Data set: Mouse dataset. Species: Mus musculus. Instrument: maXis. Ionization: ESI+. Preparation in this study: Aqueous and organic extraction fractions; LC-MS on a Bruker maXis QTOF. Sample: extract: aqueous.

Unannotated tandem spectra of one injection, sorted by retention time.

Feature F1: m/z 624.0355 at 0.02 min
<peaks>
> 331.952(2)
> 393.967(4)
> 413.973(2)
> 415.976(2)
> 455.987(2)
> 475.991(3)
> 477.990(6)
> 540.006(11)
> 541.006(2)
> 558.013(5)
> 622.028(100)
> 624.032(3)
</peaks>

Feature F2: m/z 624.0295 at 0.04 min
<peaks>
> 331.954(2)
> 351.962(2)
> 393.968(3)
> 413.978(3)
> 455.984(3)
> 475.992(3)
> 477.987(5)
> 540.005(13)
> 558.016(3)
> 622.029(100)
> 624.035(2)
</peaks>

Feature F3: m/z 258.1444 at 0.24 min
<peaks>
> 86.106(4)
> 96.083(3)
> 98.984(30)
> 99.094(3)
> 102.054(3)
> 104.107(48)
> 110.071(8)
> 116.072(6)
> 125.000(100)
> 127.005(3)
> 129.105(4)
> 130.083(3)
> 137.040(4)
> 140.043(6)
> 141.100(3)
> 143.003(3)
> 143.072(3)
> 147.111(3)
> 151.082(3)
> 156.997(3)
> 163.983(3)
> 164.118(3)
> 165.995(4)
> 166.063(30)
> 181.025(4)
> 184.072(79)
> 184.192(3)
> 185.083(6)
> 191.075(3)
> 198.092(3)
> 198.124(6)
> 200.915(7)
> 205.075(3)
> 213.072(4)
> 218.942(3)
> 222.903(3)
</peaks>

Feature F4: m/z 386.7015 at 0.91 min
<peaks>
> 110.070(75)
> 128.105(13)
> 129.064(9)
> 129.102(15)
> 130.085(17)
> 136.074(13)
> 143.078(9)
> 146.060(37)
> 146.094(8)
> 147.061(11)
> 147.113(34)
> 156.076(15)
> 158.095(20)
> 159.085(9)
> 167.092(11)
> 170.061(8)
> 171.113(13)
> 173.127(35)
> 175.117(12)
> 178.136(42)
> 185.094(9)
> 188.070(100)
> 189.074(48)
> 198.121(10)
> 201.127(15)
> 205.099(42)
> 223.153(57)
> 226.154(11)
> 234.061(11)
> 237.130(8)
> 241.084(8)
> 244.164(35)
> 251.152(19)
> 252.075(20)
> 253.072(11)
> 258.112(11)
</peaks>

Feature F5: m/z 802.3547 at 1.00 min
<peaks>
> 213.087(100)
> 235.092(20)
> 243.106(37)
> 244.095(21)
> 265.084(18)
> 282.108(18)
> 298.173(31)
> 308.166(29)
> 324.123(23)
> 326.176(52)
> 327.124(23)
> 332.105(17)
> 436.222(20)
> 437.215(21)
> 442.157(29)
> 443.142(25)
> 454.088(16)
> 454.231(31)
> 459.180(21)
> 460.162(35)
> 461.160(21)
> 477.193(48)
> 478.183(18)
> 516.285(18)
> 520.267(19)
> 554.296(17)
> 567.676(17)
> 568.269(28)
> 569.269(26)
> 652.315(25)
> 663.871(16)
> 669.312(60)
> 758.307(16)
> 785.318(40)
> 800.429(18)
> 802.356(86)
</peaks>

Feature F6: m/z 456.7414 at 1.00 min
<peaks>
> 110.072(100)
> 111.077(26)
> 127.086(35)
> 129.103(44)
> 130.049(23)
> 130.085(53)
> 141.098(26)
> 147.113(71)
> 155.082(39)
> 157.097(24)
> 159.075(22)
> 164.119(31)
> 166.061(39)
> 166.091(26)
> 173.094(27)
> 175.118(41)
> 185.083(26)
> 197.127(39)
> 198.086(25)
> 199.111(23)
> 200.136(26)
> 209.138(37)
> 215.144(25)
> 217.082(28)
> 220.106(75)
> 223.154(43)
> 226.076(23)
> 226.117(30)
> 227.113(32)
> 234.138(27)
> 237.132(70)
> 244.130(26)
> 251.147(80)
> 272.164(23)
> 316.180(34)
> 347.190(23)
</peaks>

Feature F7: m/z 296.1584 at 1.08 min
<peaks>
> 91.052(12)
> 97.030(7)
> 101.010(7)
> 103.056(9)
> 110.073(12)
> 112.088(11)
> 115.093(9)
> 120.081(100)
> 121.084(18)
> 122.058(8)
> 129.101(16)
> 130.113(7)
> 130.997(8)
> 131.052(7)
> 136.061(31)
> 137.087(7)
> 146.065(11)
> 148.119(7)
> 159.054(7)
> 165.058(12)
> 166.085(52)
> 175.116(13)
> 179.069(12)
> 182.075(11)
> 183.084(10)
> 183.164(7)
> 185.064(7)
> 186.090(9)
> 198.025(7)
> 203.988(10)
> 231.113(14)
> 234.073(9)
> 237.026(8)
> 247.928(8)
> 288.171(10)
> 296.160(19)
</peaks>

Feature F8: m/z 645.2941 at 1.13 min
<peaks>
> 110.071(18)
> 129.066(17)
> 129.102(24)
> 167.075(14)
> 178.141(14)
> 183.147(14)
> 185.090(85)
> 196.058(19)
> 203.103(17)
> 213.085(100)
> 216.095(17)
> 243.108(20)
> 247.111(13)
> 248.161(38)
> 258.147(23)
> 308.160(19)
> 326.179(27)
> 331.170(19)
> 339.201(33)
> 343.130(16)
> 370.037(13)
> 371.202(14)
> 376.126(13)
> 377.202(17)
> 400.111(13)
> 422.220(18)
> 425.142(15)
> 429.166(16)
> 454.232(17)
> 457.154(13)
> 474.192(19)
> 483.201(15)
> 514.875(14)
> 568.269(16)
> 587.779(23)
> 636.790(14)
</peaks>

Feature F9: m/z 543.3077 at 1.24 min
<peaks>
> 101.072(23)
> 128.068(24)
> 129.065(23)
> 129.103(30)
> 130.087(15)
> 146.089(19)
> 147.111(39)
> 169.093(16)
> 173.131(17)
> 174.072(31)
> 175.122(20)
> 183.147(25)
> 185.089(19)
> 187.139(18)
> 199.108(24)
> 200.102(23)
> 215.138(56)
> 228.098(25)
> 230.150(24)
> 243.116(18)
> 245.111(21)
> 248.159(16)
> 257.122(51)
> 297.157(23)
> 299.055(16)
> 310.136(33)
> 316.184(28)
> 317.204(20)
> 333.742(16)
> 369.208(16)
> 409.074(19)
> 427.693(16)
> 486.725(17)
> 494.165(16)
> 535.194(16)
> 543.309(100)
</peaks>

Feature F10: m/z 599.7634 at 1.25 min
<peaks>
> 101.073(23)
> 102.061(16)
> 136.074(100)
> 137.084(21)
> 141.100(16)
> 143.077(19)
> 157.060(23)
> 175.067(24)
> 175.123(21)
> 183.121(16)
> 201.087(25)
> 203.071(24)
> 207.110(24)
> 216.096(24)
> 235.140(18)
> 245.169(16)
> 265.110(18)
> 268.157(21)
> 272.119(19)
> 299.162(20)
> 302.095(17)
> 316.112(18)
> 320.111(21)
> 337.140(15)
> 344.197(23)
> 346.136(21)
> 348.076(15)
> 348.118(27)
> 349.124(21)
> 373.131(29)
> 411.235(16)
> 427.664(15)
> 443.154(17)
> 481.121(18)
> 506.305(16)
> 597.530(16)
</peaks>

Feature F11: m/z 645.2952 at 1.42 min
<peaks>
> 125.071(18)
> 129.101(25)
> 130.087(17)
> 167.083(17)
> 168.083(16)
> 171.073(20)
> 183.146(30)
> 185.091(100)
> 186.096(38)
> 196.060(42)
> 211.144(29)
> 213.087(95)
> 214.093(16)
> 217.083(22)
> 242.144(19)
> 243.106(16)
> 245.079(16)
> 248.160(45)
> 249.157(17)
> 291.136(16)
> 308.154(19)
> 309.117(19)
> 326.171(30)
> 339.198(22)
> 353.145(19)
> 377.199(42)
> 454.227(21)
> 473.706(17)
> 488.234(18)
> 507.243(20)
> 570.214(20)
> 573.214(16)
> 579.279(17)
> 621.266(16)
> 637.285(21)
> 645.294(69)
</peaks>

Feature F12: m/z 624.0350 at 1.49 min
<peaks>
> 393.971(3)
> 477.990(4)
> 540.004(14)
> 558.017(4)
> 622.029(100)
> 624.030(3)
</peaks>

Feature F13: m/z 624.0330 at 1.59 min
<peaks>
> 393.968(4)
> 415.972(3)
> 455.985(3)
> 475.993(3)
> 477.989(5)
> 540.004(11)
> 558.015(4)
> 622.029(100)
> 624.035(2)
</peaks>

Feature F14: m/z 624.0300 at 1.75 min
<peaks>
> 393.971(3)
> 413.975(2)
> 415.973(3)
> 475.994(3)
> 477.988(5)
> 540.005(15)
> 541.008(2)
> 558.020(4)
> 622.029(100)
> 624.032(3)
</peaks>

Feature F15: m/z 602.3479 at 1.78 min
<peaks>
> 126.093(24)
> 127.096(21)
> 129.066(24)
> 173.095(30)
> 173.119(20)
> 186.104(22)
> 189.123(73)
> 197.136(30)
> 214.152(43)
> 217.082(26)
> 224.137(25)
> 225.131(24)
> 226.118(44)
> 242.147(38)
> 268.174(21)
> 290.165(100)
> 296.166(26)
> 300.156(21)
> 343.199(22)
> 350.337(20)
> 358.189(20)
> 360.105(23)
> 361.207(38)
> 422.351(19)
> 444.063(19)
> 466.272(28)
> 467.679(20)
> 474.556(19)
> 478.766(21)
> 484.795(26)
> 502.240(20)
> 504.281(22)
> 584.346(37)
> 585.325(19)
> 597.577(20)
> 602.351(22)
</peaks>

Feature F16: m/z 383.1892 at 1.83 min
<peaks>
> 110.072(14)
> 112.087(17)
> 113.067(19)
> 120.055(20)
> 136.076(34)
> 137.077(14)
> 141.105(29)
> 155.076(16)
> 156.075(17)
> 166.059(16)
> 166.093(14)
> 171.117(19)
> 175.117(25)
> 183.113(18)
> 185.159(28)
> 187.076(15)
> 195.115(17)
> 198.088(16)
> 199.080(15)
> 213.160(26)
> 254.110(16)
> 255.145(15)
> 256.140(19)
> 258.182(14)
> 273.125(15)
> 289.164(17)
> 298.154(14)
> 305.118(15)
> 313.204(23)
> 326.193(26)
> 331.217(14)
> 339.164(20)
> 345.652(14)
> 365.180(19)
> 369.189(26)
> 383.188(100)
</peaks>

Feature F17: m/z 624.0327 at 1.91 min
<peaks>
> 393.969(3)
> 413.977(3)
> 455.984(3)
> 475.991(3)
> 477.989(5)
> 540.006(14)
> 541.009(2)
> 558.012(4)
> 622.029(100)
> 624.031(2)
</peaks>

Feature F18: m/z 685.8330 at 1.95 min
<peaks>
> 126.051(12)
> 141.069(13)
> 161.096(17)
> 171.110(37)
> 199.101(25)
> 238.117(13)
> 253.117(13)
> 269.159(12)
> 309.144(15)
> 334.652(13)
> 369.716(13)
> 402.827(12)
> 408.217(19)
> 422.220(13)
> 456.228(12)
> 463.222(25)
> 463.518(12)
> 464.239(12)
> 470.248(12)
> 482.243(13)
> 485.150(12)
> 489.724(14)
> 498.572(12)
> 498.963(12)
> 501.280(16)
> 509.766(17)
> 539.998(15)
> 571.201(12)
> 599.827(15)
> 608.796(15)
> 622.028(100)
> 623.034(21)
> 642.282(12)
> 651.149(14)
> 665.301(12)
> 685.831(41)
</peaks>

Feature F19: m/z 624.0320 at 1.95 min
<peaks>
> 331.956(3)
> 393.968(4)
> 413.975(2)
> 415.971(3)
> 455.988(4)
> 475.990(3)
> 477.990(6)
> 540.004(14)
> 558.016(4)
> 622.029(100)
> 624.032(3)
</peaks>

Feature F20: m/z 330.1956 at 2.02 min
<peaks>
> 110.071(55)
> 119.049(28)
> 120.080(100)
> 121.081(24)
> 127.088(20)
> 129.102(16)
> 136.076(85)
> 141.101(23)
> 147.110(21)
> 152.076(14)
> 156.077(69)
> 158.059(14)
> 160.044(14)
> 169.146(14)
> 171.114(14)
> 180.112(14)
> 187.023(14)
> 199.044(16)
> 207.109(21)
> 216.146(15)
> 224.067(14)
> 225.127(24)
> 235.116(22)
> 235.155(15)
> 249.114(17)
> 255.142(33)
> 256.165(18)
> 258.142(19)
> 276.162(22)
> 286.147(15)
> 288.118(14)
> 294.177(18)
> 295.129(16)
> 311.141(21)
> 312.191(17)
> 322.181(14)
</peaks>

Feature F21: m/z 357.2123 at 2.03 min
<peaks>
> 96.937(18)
> 110.071(20)
> 112.087(26)
> 114.090(25)
> 128.071(18)
> 129.104(40)
> 130.089(30)
> 136.078(26)
> 147.044(26)
> 147.114(37)
> 153.059(17)
> 156.059(16)
> 157.095(34)
> 159.112(100)
> 160.113(17)
> 169.054(16)
> 169.131(28)
> 178.054(17)
> 178.133(16)
> 183.114(27)
> 185.089(28)
> 187.104(35)
> 191.075(16)
> 193.080(19)
> 197.129(24)
> 199.110(23)
> 222.131(16)
> 225.099(20)
> 235.015(16)
> 244.165(88)
> 255.115(20)
> 260.153(19)
> 270.056(21)
> 313.012(18)
> 313.058(17)
> 331.197(28)
</peaks>

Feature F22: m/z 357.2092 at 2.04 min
<peaks>
> 129.097(26)
> 130.085(29)
> 131.091(21)
> 136.074(28)
> 147.111(49)
> 157.097(37)
> 157.135(19)
> 159.112(100)
> 160.109(16)
> 167.085(17)
> 171.115(24)
> 173.089(14)
> 182.130(18)
> 185.091(28)
> 185.171(22)
> 187.106(34)
> 196.141(23)
> 197.127(25)
> 199.111(24)
> 209.127(17)
> 226.151(18)
> 231.044(16)
> 243.126(23)
> 244.132(18)
> 244.165(73)
> 255.136(15)
> 270.071(14)
> 270.119(16)
> 270.978(20)
> 280.156(20)
> 285.138(16)
> 301.188(17)
> 325.052(15)
> 331.196(39)
> 341.181(22)
> 345.086(15)
</peaks>

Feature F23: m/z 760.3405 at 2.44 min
<peaks>
> 129.101(57)
> 130.106(11)
> 148.058(24)
> 171.073(12)
> 183.148(29)
> 185.091(60)
> 186.093(14)
> 196.055(16)
> 212.139(13)
> 213.087(100)
> 214.088(22)
> 217.080(20)
> 230.148(38)
> 231.154(12)
> 242.161(15)
> 243.109(14)
> 245.076(15)
> 249.106(28)
> 298.168(12)
> 302.098(11)
> 308.159(17)
> 326.174(46)
> 339.195(23)
> 344.207(11)
> 359.197(16)
> 374.110(12)
> 377.202(34)
> 442.161(24)
> 454.228(20)
> 459.185(11)
> 460.166(13)
> 460.246(13)
> 478.252(36)
> 479.250(12)
> 576.209(14)
> 760.341(76)
</peaks>

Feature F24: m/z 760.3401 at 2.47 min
<peaks>
> 129.103(42)
> 171.078(13)
> 183.149(25)
> 185.091(69)
> 195.073(12)
> 196.059(28)
> 212.139(10)
> 213.087(100)
> 214.092(17)
> 230.150(43)
> 231.098(10)
> 242.148(11)
> 243.109(11)
> 249.106(29)
> 250.113(10)
> 280.166(11)
> 308.159(20)
> 326.170(47)
> 343.196(16)
> 359.190(10)
> 377.202(43)
> 424.146(11)
> 454.228(31)
> 478.251(18)
> 554.175(9)
> 568.273(11)
> 607.290(14)
> 686.809(9)
> 702.815(9)
> 703.329(9)
> 703.840(9)
> 736.331(10)
> 751.328(11)
> 751.825(17)
> 752.336(12)
> 760.337(71)
</peaks>

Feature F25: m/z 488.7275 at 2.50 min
<peaks>
> 103.057(5)
> 115.089(6)
> 120.081(100)
> 121.084(16)
> 129.066(5)
> 129.100(5)
> 140.080(6)
> 145.062(5)
> 155.081(5)
> 158.093(5)
> 159.074(4)
> 173.056(10)
> 175.119(22)
> 177.101(22)
> 191.117(12)
> 205.098(6)
> 212.138(5)
> 219.113(6)
> 230.150(4)
> 231.061(4)
> 244.092(7)
> 248.137(5)
> 255.144(43)
> 256.146(5)
> 272.172(14)
> 276.134(15)
> 288.081(11)
> 289.087(4)
> 319.176(4)
> 326.183(8)
> 343.208(28)
> 344.211(6)
> 359.116(8)
> 441.207(4)
> 458.234(20)
> 459.235(4)
</peaks>

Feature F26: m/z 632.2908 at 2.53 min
<peaks>
> 104.051(21)
> 132.077(28)
> 136.072(20)
> 147.113(27)
> 157.102(29)
> 173.130(18)
> 182.067(17)
> 184.073(28)
> 208.070(18)
> 209.094(27)
> 215.094(19)
> 215.137(20)
> 218.095(19)
> 225.096(32)
> 226.083(66)
> 239.108(21)
> 242.107(23)
> 243.110(100)
> 244.105(25)
> 260.137(21)
> 292.103(20)
> 299.133(25)
> 336.132(18)
> 337.113(31)
> 344.168(24)
> 370.141(21)
> 371.169(23)
> 401.176(18)
> 432.228(43)
> 462.193(24)
> 504.198(19)
> 530.499(18)
> 569.275(19)
> 589.273(20)
> 595.301(23)
> 597.312(21)
</peaks>

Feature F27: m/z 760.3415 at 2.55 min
<peaks>
> 129.102(53)
> 148.060(7)
> 167.082(8)
> 171.075(13)
> 183.148(23)
> 185.092(80)
> 196.060(21)
> 213.087(100)
> 214.089(13)
> 230.149(28)
> 231.095(12)
> 231.153(11)
> 242.150(9)
> 245.075(10)
> 249.108(32)
> 298.176(12)
> 308.161(14)
> 326.169(48)
> 327.172(9)
> 339.200(16)
> 343.197(13)
> 377.201(31)
> 378.203(12)
> 442.156(13)
> 454.229(34)
> 455.233(11)
> 478.248(19)
> 568.269(11)
> 607.293(9)
> 686.812(10)
> 687.318(9)
> 700.245(8)
> 702.829(12)
> 751.332(12)
> 751.834(16)
> 760.341(86)
</peaks>

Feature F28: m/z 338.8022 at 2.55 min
<peaks>
> 110.073(23)
> 120.080(82)
> 129.102(45)
> 130.064(33)
> 130.088(18)
> 132.079(18)
> 143.080(32)
> 144.086(23)
> 147.113(37)
> 155.080(25)
> 158.091(21)
> 159.092(51)
> 166.085(23)
> 175.118(72)
> 179.063(21)
> 185.101(21)
> 188.091(18)
> 208.078(20)
> 211.111(21)
> 214.073(20)
> 216.105(20)
> 217.084(33)
> 223.075(21)
> 230.085(17)
> 231.090(24)
> 233.091(19)
> 235.080(25)
> 243.092(100)
> 244.096(19)
> 252.098(27)
> 255.142(24)
> 258.143(31)
> 270.136(19)
> 272.173(20)
> 279.086(23)
> 301.111(22)
</peaks>

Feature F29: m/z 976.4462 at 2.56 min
<peaks>
> 176.122(3)
> 185.098(3)
> 255.143(7)
> 268.152(3)
> 272.177(5)
> 326.181(5)
> 327.147(3)
> 330.156(4)
> 343.208(16)
> 344.217(4)
> 416.214(4)
> 452.202(4)
> 453.241(3)
> 458.235(15)
> 459.232(5)
> 480.196(4)
> 482.545(3)
> 532.872(4)
> 555.252(4)
> 587.246(4)
> 594.240(3)
> 596.756(3)
> 598.848(4)
> 648.215(3)
> 687.270(4)
> 712.242(4)
> 733.856(4)
> 750.359(3)
> 760.846(3)
> 769.937(4)
> 811.188(4)
> 873.112(5)
> 883.451(4)
> 887.502(3)
> 928.956(4)
> 976.445(100)
</peaks>

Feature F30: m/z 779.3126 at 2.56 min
<peaks>
> 129.100(21)
> 213.084(23)
> 229.092(34)
> 231.097(21)
> 243.111(25)
> 249.108(25)
> 270.103(21)
> 301.141(20)
> 328.159(20)
> 394.173(19)
> 397.191(23)
> 418.179(28)
> 424.177(19)
> 437.210(34)
> 466.711(16)
> 536.728(16)
> 540.525(21)
> 556.214(21)
> 598.270(32)
> 623.686(16)
> 627.248(17)
> 630.799(17)
> 655.761(25)
> 691.261(24)
> 697.261(22)
> 706.268(28)
> 720.263(18)
> 721.791(41)
> 722.800(17)
> 757.310(20)
> 757.779(21)
> 770.294(26)
> 771.290(17)
> 775.378(18)
> 776.397(22)
> 779.310(100)
</peaks>
